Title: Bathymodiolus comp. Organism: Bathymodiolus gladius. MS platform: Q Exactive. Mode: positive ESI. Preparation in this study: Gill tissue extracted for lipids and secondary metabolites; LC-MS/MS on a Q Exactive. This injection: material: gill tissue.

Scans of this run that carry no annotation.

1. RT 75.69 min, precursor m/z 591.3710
62.982 1.2; 67.023 6.7; 80.948 6.9; 82.945 1.4; 89.060 0.8; 90.977 17.0; 158.964 9.3; 198.957 1.4; 216.922 7.4; 226.951 10.8; 321.100 0.9; 332.212 1.1; 387.011 1.4; 455.240 1.0; 532.306 1.0; 545.364 3.6; 591.374 100.0

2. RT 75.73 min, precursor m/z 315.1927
62.983 6.8; 70.066 4.1; 80.948 3.4; 84.081 4.6; 102.949 6.4; 116.964 3.4; 119.951 3.4; 132.958 3.9; 144.995 6.1; 163.006 7.4; 215.089 4.9; 240.232 7.5; 254.212 100.0; 254.248 51.8; 255.157 5.6; 255.214 8.0; 255.251 4.2; 268.264 4.6; 269.267 40.3; 270.243 7.9; 270.270 6.9; 308.807 6.0

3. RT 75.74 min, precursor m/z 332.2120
80.948 0.9; 98.985 2.6; 268.263 3.4; 269.267 8.2; 270.270 29.6; 271.272 3.0; 322.902 1.7; 332.212 100.0

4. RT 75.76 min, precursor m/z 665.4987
62.982 4.9; 80.948 5.9; 90.977 13.0; 130.003 21.7; 148.013 100.0; 158.964 9.1; 198.957 12.6; 216.923 6.5; 226.952 13.2; 500.483 3.2; 540.475 54.2; 541.477 9.3; 548.677 8.4; 558.485 71.9; 559.489 12.9

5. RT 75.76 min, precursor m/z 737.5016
57.070 1.1; 62.982 1.2; 74.987 0.9; 77.903 0.9; 80.949 4.1; 82.945 1.0; 90.977 18.3; 120.967 4.2; 134.877 0.9; 142.821 0.9; 158.964 9.2; 164.009 4.0; 198.958 1.4; 198.975 1.3; 216.924 5.5; 218.920 2.0; 226.952 10.9; 313.278 1.1; 328.022 0.9; 334.925 0.9; 339.160 1.1; 355.758 0.9; 595.474 1.7; 688.478 1.2; 713.697 1.1; 737.504 100.0

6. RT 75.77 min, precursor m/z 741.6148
80.948 2.5; 90.977 5.4; 158.964 2.6; 195.003 3.1; 216.923 6.4; 218.920 1.4; 226.951 4.4; 709.589 18.3; 710.593 3.9; 741.615 100.0

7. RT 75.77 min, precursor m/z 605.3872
62.982 0.9; 80.948 6.7; 82.945 0.6; 90.977 7.5; 128.953 0.7; 158.964 5.1; 206.894 2.7; 216.923 11.6; 226.951 4.2; 405.871 0.6; 415.923 0.5; 423.884 0.6; 605.387 100.0

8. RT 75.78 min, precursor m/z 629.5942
59.050 4.1; 62.982 3.2; 80.948 20.0; 82.945 9.0; 90.977 53.7; 158.964 33.4; 216.922 16.8; 226.951 37.2; 240.232 87.9; 241.236 3.1; 268.263 100.0; 269.267 3.3; 301.140 17.7; 301.285 27.9; 302.145 4.0; 329.315 28.8; 357.144 3.9

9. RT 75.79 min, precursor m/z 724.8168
80.948 14.2; 90.977 51.8; 158.964 32.2; 198.957 18.2; 216.923 16.6; 226.951 37.7; 440.708 13.2; 454.722 53.2; 468.738 100.0; 469.741 12.2; 482.754 93.1; 484.736 16.0; 490.762 13.3; 502.744 17.4; 504.781 35.1; 505.756 15.1; 518.788 16.8; 519.765 21.8; 542.700 15.7; 544.791 16.8; 548.674 14.7; 549.810 14.8; 556.718 18.7; 562.688 26.6; 575.707 13.6; 576.707 34.2; 578.685 16.3; 590.727 20.9

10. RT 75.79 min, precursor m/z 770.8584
66.881 6.3; 80.948 11.1; 90.977 33.7; 158.964 31.5; 184.074 15.5; 216.922 17.2; 226.952 100.0; 307.135 7.7; 362.926 3.3; 443.128 6.6; 454.723 9.2; 468.739 41.1; 469.740 3.2; 480.758 6.8; 481.758 8.9; 482.754 92.9; 483.755 9.5; 494.771 6.9; 495.774 8.4; 496.770 74.3; 497.768 6.2; 498.749 16.3; 510.787 7.1; 516.760 8.9; 530.778 6.2; 558.806 7.1; 572.823 14.9; 578.796 3.1

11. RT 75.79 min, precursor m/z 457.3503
57.071 0.7; 59.005 0.6; 59.050 0.7; 69.070 0.7; 80.948 2.8; 82.946 0.8; 90.977 5.3; 107.967 1.4; 129.052 14.3; 158.966 0.7; 203.882 1.2; 220.885 1.2; 247.909 1.2; 250.895 3.1; 254.926 0.8; 264.910 1.4; 275.939 3.7; 280.941 1.4; 294.924 0.9; 294.957 6.5; 294.986 0.8; 308.936 2.5; 309.815 0.8; 312.970 0.7; 338.809 0.6; 350.989 0.7; 355.819 0.7; 457.350 100.0

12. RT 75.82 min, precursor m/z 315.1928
62.982 5.9; 66.948 6.0; 70.066 3.5; 84.081 4.7; 90.977 3.4; 102.948 4.7; 116.964 4.6; 144.995 4.9; 163.006 6.2; 215.089 4.3; 218.190 3.2; 240.231 5.7; 254.212 100.0; 254.248 52.3; 255.156 4.7; 255.214 6.3; 255.252 3.2; 268.263 5.0; 269.266 35.6; 270.243 7.2; 270.270 5.5

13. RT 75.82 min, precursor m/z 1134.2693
80.949 3.2; 82.946 0.7; 90.977 13.2; 91.058 0.7; 101.875 0.8; 145.133 0.7; 146.982 1.0; 158.964 9.3; 167.980 1.1; 189.114 0.7; 216.924 4.4; 218.919 0.9; 226.952 10.8; 352.899 0.8; 687.485 1.5; 734.467 0.9; 1011.596 0.9; 1127.496 0.9; 1134.270 100.0

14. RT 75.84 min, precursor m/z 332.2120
80.948 1.3; 98.985 3.5; 131.988 0.9; 268.264 3.5; 269.267 8.2; 270.270 29.0; 271.273 2.8; 272.222 1.0; 322.901 1.6; 332.212 100.0

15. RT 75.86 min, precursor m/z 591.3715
55.919 0.8; 58.891 0.8; 62.982 1.6; 73.101 1.0; 80.948 7.7; 82.945 1.0; 90.977 21.1; 114.891 0.9; 158.964 11.5; 208.950 1.0; 216.923 7.9; 218.920 1.5; 226.951 7.1; 280.939 1.0; 438.868 1.0; 545.364 5.2; 591.375 100.0

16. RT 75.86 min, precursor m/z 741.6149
80.948 3.1; 82.945 1.1; 90.977 7.8; 158.964 6.3; 184.073 1.0; 195.003 4.7; 216.922 10.9; 218.920 1.0; 226.951 8.1; 709.588 27.9; 710.593 7.5; 741.614 100.0

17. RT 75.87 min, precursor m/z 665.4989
62.982 3.3; 80.948 4.6; 90.977 17.2; 130.003 20.8; 148.013 100.0; 158.964 8.8; 198.956 10.3; 216.922 4.4; 226.952 13.4; 500.479 3.2; 540.475 60.5; 541.477 9.6; 548.675 8.6; 558.485 74.8; 559.489 10.9

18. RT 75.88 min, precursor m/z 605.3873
62.982 0.6; 80.948 6.0; 82.945 0.5; 90.977 5.6; 128.953 0.7; 158.964 3.1; 206.894 2.5; 216.923 10.9; 226.951 4.2; 264.926 0.5; 405.875 0.9; 534.659 0.6; 545.364 0.7; 605.387 100.0

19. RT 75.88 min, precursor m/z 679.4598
67.079 3.2; 80.948 2.5; 90.977 7.8; 148.013 3.2; 158.964 3.4; 198.957 0.8; 216.923 3.0; 226.951 4.1; 290.246 2.2; 339.158 2.8; 498.676 2.5; 518.629 0.9; 528.686 5.7; 529.686 1.5; 534.660 2.7; 546.686 2.6; 548.676 4.5; 554.495 0.9; 560.702 2.9; 561.689 1.7; 562.691 8.2; 563.696 3.2; 564.674 2.4; 572.500 2.3; 576.707 10.4; 577.708 2.5; 578.689 2.7; 679.460 100.0

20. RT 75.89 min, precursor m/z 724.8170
80.948 17.0; 90.977 51.0; 158.964 27.5; 216.923 25.6; 226.951 39.5; 440.708 15.7; 454.722 51.0; 468.739 100.0; 482.754 96.1; 484.733 23.8; 502.746 16.8; 504.778 31.2; 505.752 20.3; 518.792 16.7; 519.768 19.4; 541.772 16.7; 542.700 17.1; 544.788 18.8; 548.675 18.0; 549.810 16.8; 555.786 15.6; 556.718 29.1; 562.691 29.2; 576.709 37.6; 577.684 14.5; 578.686 16.6; 590.725 24.8; 592.703 14.9

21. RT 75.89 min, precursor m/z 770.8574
80.948 6.8; 90.977 27.3; 158.964 26.9; 184.073 17.8; 216.922 16.7; 226.952 95.7; 307.135 8.8; 443.129 4.9; 454.723 11.0; 468.738 45.2; 480.758 6.1; 481.756 11.2; 482.754 100.0; 483.755 8.5; 484.744 5.4; 494.773 7.6; 495.773 9.2; 496.770 81.1; 497.768 9.7; 498.748 13.3; 510.788 7.4; 516.759 13.1; 528.766 4.5; 530.776 4.6; 558.805 8.0; 564.782 5.4; 572.823 16.9; 578.793 5.0

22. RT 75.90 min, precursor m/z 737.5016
62.982 1.3; 80.948 4.2; 82.945 1.0; 90.977 14.3; 120.966 4.3; 146.983 1.1; 158.964 10.7; 164.009 5.7; 198.958 1.4; 198.975 3.8; 216.922 7.6; 218.920 1.1; 226.951 12.3; 279.333 0.9; 313.277 1.3; 339.163 0.9; 595.468 1.6; 596.474 1.3; 598.051 1.0; 737.503 100.0

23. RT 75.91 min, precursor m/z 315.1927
62.983 7.6; 70.066 4.4; 84.081 4.7; 102.949 5.8; 116.964 3.4; 144.995 4.9; 163.006 7.9; 197.920 3.3; 240.232 6.6; 254.212 100.0; 254.248 51.8; 255.156 5.9; 255.215 9.4; 255.251 5.4; 268.264 6.1; 269.267 40.6; 270.243 8.9; 270.271 6.9; 308.808 3.6

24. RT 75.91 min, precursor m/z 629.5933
62.982 3.2; 80.948 21.0; 82.945 9.4; 90.977 55.5; 158.964 27.7; 216.923 20.5; 218.919 8.1; 226.951 34.0; 240.232 95.5; 241.235 3.8; 268.263 100.0; 301.141 25.6; 301.285 32.8; 329.316 20.6; 350.987 3.3; 352.899 3.2; 611.597 3.5

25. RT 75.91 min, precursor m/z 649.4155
62.982 12.0; 80.948 34.0; 82.946 8.6; 90.977 100.0; 112.055 5.7; 158.964 56.9; 172.982 5.1; 206.894 5.3; 216.923 37.2; 218.920 7.7; 226.951 64.4; 240.968 10.5; 514.656 7.2; 519.320 6.2; 603.406 8.5; 642.414 5.1

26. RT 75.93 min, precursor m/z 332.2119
80.948 1.0; 98.985 3.3; 268.263 3.3; 269.267 8.4; 270.270 28.5; 271.272 2.5; 272.222 0.9; 321.906 0.9; 322.902 1.5; 332.212 100.0

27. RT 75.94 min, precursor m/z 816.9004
80.948 13.1; 83.086 7.2; 90.111 6.5; 90.977 100.0; 146.982 11.5; 158.964 45.5; 168.949 6.6; 216.923 39.6; 226.952 85.0; 374.782 8.4; 386.786 12.9; 400.799 26.1; 414.814 34.8; 420.792 11.7; 423.831 14.7; 425.807 6.5; 432.827 13.8; 437.849 25.1; 446.840 8.7; 475.024 6.8; 481.874 13.6; 495.887 65.9; 496.770 13.3; 496.889 7.5; 510.782 11.5; 600.852 7.4; 688.484 9.4; 786.467 7.3

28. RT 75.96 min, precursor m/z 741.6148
80.948 5.7; 90.977 13.2; 146.982 1.5; 158.964 7.3; 195.003 8.2; 206.894 3.0; 216.923 18.3; 218.921 1.7; 226.951 12.5; 709.589 46.0; 710.593 13.3; 741.615 100.0

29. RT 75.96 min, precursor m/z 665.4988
80.948 5.4; 90.977 15.9; 130.003 22.0; 148.013 100.0; 158.964 10.0; 198.957 11.7; 216.922 6.9; 226.951 14.0; 530.667 3.6; 540.475 61.1; 541.479 10.5; 548.676 7.8; 549.676 3.5; 558.485 78.7; 559.486 11.6; 562.687 3.3

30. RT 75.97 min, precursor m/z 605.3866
80.948 7.4; 82.945 0.7; 90.977 8.4; 128.953 0.8; 158.964 3.6; 206.894 3.6; 216.923 13.1; 226.952 4.1; 227.238 0.6; 264.930 0.6; 294.955 0.5; 319.853 0.5; 398.664 0.5; 405.872 0.6; 605.387 100.0

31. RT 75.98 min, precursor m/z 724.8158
80.948 12.9; 90.977 44.8; 158.964 28.7; 198.957 16.5; 216.923 23.1; 226.951 31.4; 440.706 12.7; 454.724 47.7; 456.702 12.1; 468.738 100.0; 469.740 12.9; 482.754 91.3; 484.732 22.0; 502.745 19.4; 504.779 31.3; 505.755 13.4; 518.790 17.8; 519.764 12.9; 526.704 14.9; 542.700 15.0; 544.788 15.2; 548.673 15.1; 556.717 24.9; 560.675 13.8; 562.693 28.5; 576.707 41.5; 590.728 23.5; 592.700 13.2

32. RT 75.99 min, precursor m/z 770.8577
80.948 12.6; 90.977 31.2; 158.964 26.8; 184.073 14.3; 216.922 16.6; 226.951 100.0; 307.136 6.7; 443.129 6.7; 454.722 10.3; 468.738 39.3; 480.757 7.7; 481.758 12.0; 482.753 96.8; 483.756 10.3; 494.774 6.8; 495.774 8.4; 496.770 73.0; 497.770 10.1; 498.749 13.5; 510.786 5.7; 516.758 11.1; 530.774 3.1; 558.804 7.9; 572.823 14.3

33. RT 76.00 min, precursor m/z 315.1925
57.071 3.1; 62.982 6.0; 66.972 5.1; 70.066 3.6; 84.081 5.3; 102.949 6.2; 116.964 5.4; 132.959 3.1; 144.995 5.0; 163.006 6.3; 197.920 3.7; 215.090 4.2; 218.190 3.7; 240.231 5.4; 254.212 100.0; 254.248 52.4; 255.157 5.1; 255.215 8.7; 255.250 3.6; 268.265 3.7; 269.267 38.8; 270.242 7.7; 270.271 5.7

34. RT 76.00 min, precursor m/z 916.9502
80.948 15.1; 86.097 6.7; 90.977 72.4; 146.982 18.2; 158.964 54.1; 198.957 6.0; 198.974 5.8; 216.922 32.0; 218.920 7.1; 226.951 100.0; 319.834 9.0; 337.844 19.2; 351.860 9.1; 352.895 7.3; 381.870 38.2; 382.752 5.5; 395.886 75.6; 407.907 5.4; 409.901 59.4; 413.896 8.2; 427.911 15.4; 440.793 6.8; 454.807 16.0; 456.786 6.7; 468.824 6.5; 470.804 8.6; 498.835 6.1; 512.850 15.8

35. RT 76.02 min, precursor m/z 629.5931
59.050 3.3; 62.982 3.9; 80.948 18.8; 82.945 5.0; 90.977 49.3; 158.964 30.8; 216.922 20.5; 218.919 3.7; 226.952 28.1; 230.939 3.7; 240.232 92.6; 241.235 3.7; 268.263 100.0; 269.268 8.1; 301.141 17.1; 301.285 28.4; 329.316 29.0; 611.594 3.7

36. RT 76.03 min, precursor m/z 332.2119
80.948 1.0; 98.984 3.6; 132.959 0.8; 268.263 3.7; 269.266 8.2; 270.270 28.1; 271.273 3.0; 321.906 0.9; 322.903 1.6; 332.212 100.0

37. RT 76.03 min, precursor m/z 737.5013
59.050 1.0; 62.982 1.5; 80.948 3.7; 82.946 0.9; 90.977 15.8; 120.966 4.4; 124.045 1.0; 146.982 1.6; 158.964 9.6; 164.008 2.1; 194.054 1.0; 198.957 2.0; 198.975 1.8; 216.923 7.4; 218.921 1.2; 226.951 11.2; 240.967 1.0; 273.799 1.0; 339.159 1.0; 389.711 1.0; 444.226 1.0; 533.251 1.1; 551.313 1.1; 575.499 1.1; 595.469 1.9; 637.407 1.0; 679.369 1.1; 737.503 100.0

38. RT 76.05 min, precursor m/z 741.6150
66.919 4.7; 80.948 5.4; 90.977 11.8; 158.964 7.6; 195.003 6.7; 216.923 14.7; 218.920 2.8; 226.952 12.3; 709.588 51.1; 710.593 11.3; 741.614 100.0

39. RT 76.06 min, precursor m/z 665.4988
80.948 5.1; 90.977 14.1; 130.003 18.5; 148.013 100.0; 158.964 9.2; 198.957 12.4; 216.923 6.6; 226.951 14.7; 540.475 55.4; 541.477 10.1; 548.678 11.4; 558.485 75.4; 559.487 12.4; 562.692 3.9

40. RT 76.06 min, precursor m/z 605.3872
62.982 0.6; 80.948 6.7; 82.945 0.8; 90.977 8.9; 100.965 0.5; 128.954 0.6; 158.964 4.8; 198.956 0.7; 206.893 2.0; 216.923 10.3; 218.920 0.6; 226.952 4.6; 605.387 100.0

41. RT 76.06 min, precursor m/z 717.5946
52.927 4.2; 57.071 6.1; 64.090 5.1; 80.948 30.3; 82.945 9.8; 90.977 100.0; 107.967 5.3; 158.964 52.1; 184.073 19.6; 216.922 30.1; 218.920 8.5; 226.952 77.3; 240.968 6.4; 471.561 6.4

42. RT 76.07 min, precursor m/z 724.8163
80.948 22.9; 90.977 52.9; 158.964 30.0; 198.957 22.1; 216.923 17.7; 218.920 16.8; 226.951 40.3; 454.722 55.0; 456.700 21.2; 468.738 100.0; 482.754 84.3; 484.735 14.7; 502.743 17.3; 504.778 31.1; 518.792 20.2; 519.764 18.2; 526.706 15.3; 542.700 16.0; 544.792 23.1; 546.668 15.4; 548.673 18.4; 549.813 19.8; 556.715 20.0; 562.691 38.1; 576.708 38.8; 578.688 17.9; 590.725 27.9; 592.700 13.9

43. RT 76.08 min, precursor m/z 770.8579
66.952 11.0; 80.948 7.8; 90.977 25.6; 158.964 30.4; 167.979 3.1; 184.073 14.8; 216.923 16.4; 226.951 100.0; 307.137 7.0; 443.128 5.5; 454.723 7.3; 468.738 36.9; 480.757 6.5; 481.760 11.0; 482.754 98.7; 483.755 8.4; 494.775 6.9; 495.774 6.2; 496.770 77.5; 497.766 7.4; 498.751 9.2; 510.786 8.0; 512.765 5.6; 516.760 14.2; 530.777 5.4; 558.806 8.6; 564.779 6.1; 572.821 17.1

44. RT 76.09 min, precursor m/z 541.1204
59.050 4.6; 62.982 2.7; 80.948 10.0; 82.945 2.9; 88.942 2.1; 90.977 22.3; 104.047 1.9; 158.964 9.4; 200.951 2.7; 216.923 4.2; 218.920 8.3; 226.951 4.6; 346.824 2.8; 350.818 3.4; 355.137 2.4; 398.014 7.3; 457.854 2.2; 461.252 3.0; 541.121 100.0

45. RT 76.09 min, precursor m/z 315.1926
62.982 6.2; 66.972 7.5; 70.066 5.5; 80.948 3.6; 84.081 3.8; 102.948 9.3; 116.964 5.5; 144.995 6.1; 163.006 10.5; 197.920 4.7; 215.089 3.9; 218.191 3.8; 240.233 7.0; 254.212 100.0; 254.248 54.2; 255.157 6.2; 255.215 6.4; 268.263 5.2; 269.267 45.4; 270.243 7.0; 270.271 4.7

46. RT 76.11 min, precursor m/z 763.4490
80.948 4.7; 82.946 4.1; 90.977 19.8; 120.966 10.3; 158.964 12.6; 164.008 14.1; 176.993 5.0; 198.974 100.0; 216.922 11.9; 216.985 6.1; 218.919 15.4; 226.951 30.7; 299.196 6.0; 435.187 12.7; 487.240 7.0; 509.226 5.7; 621.483 6.3; 623.498 7.7; 763.440 24.1

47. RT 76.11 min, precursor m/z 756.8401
62.982 4.8; 80.948 47.7; 82.945 7.3; 90.001 6.2; 90.977 100.0; 130.969 5.2; 158.964 65.1; 169.995 9.6; 184.074 50.7; 213.945 6.9; 216.923 63.8; 218.920 9.2; 226.952 95.4; 251.789 5.3; 329.401 6.5; 427.210 6.2; 453.205 6.4; 482.757 9.5; 647.010 6.6; 688.484 76.3; 689.490 13.5

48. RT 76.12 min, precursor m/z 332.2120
80.948 0.9; 98.985 2.7; 268.263 3.6; 269.267 8.0; 270.270 28.6; 271.273 3.2; 322.903 1.7; 332.212 100.0

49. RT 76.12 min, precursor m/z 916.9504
80.948 24.0; 90.977 77.4; 146.982 19.7; 158.964 43.4; 198.974 8.2; 216.922 34.5; 218.921 9.3; 226.951 100.0; 319.836 12.4; 333.850 8.4; 337.844 16.1; 350.852 6.8; 351.860 7.2; 364.867 6.1; 381.871 36.9; 382.752 7.5; 395.887 69.3; 407.909 5.3; 409.902 68.3; 427.915 9.5; 454.808 21.4; 456.787 10.1; 468.827 6.3; 470.802 19.7; 484.821 8.9; 498.836 5.9; 512.850 9.8; 526.866 6.8

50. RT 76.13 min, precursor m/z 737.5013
57.950 0.9; 62.983 1.6; 80.948 6.9; 82.946 1.4; 86.097 1.1; 90.977 16.0; 96.950 0.8; 120.967 3.8; 146.982 1.7; 158.964 11.1; 164.009 3.8; 198.958 1.3; 198.975 4.6; 216.924 5.4; 218.921 1.6; 226.951 13.6; 258.327 1.0; 339.157 1.2; 488.775 1.1; 737.503 100.0

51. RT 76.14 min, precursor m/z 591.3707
62.982 1.3; 65.059 0.9; 77.932 0.7; 80.948 7.2; 82.945 1.3; 90.977 16.0; 107.041 0.8; 158.964 7.4; 216.923 7.2; 218.919 1.5; 226.952 9.3; 243.960 1.0; 387.014 1.1; 423.884 1.4; 545.361 4.1; 591.371 100.0
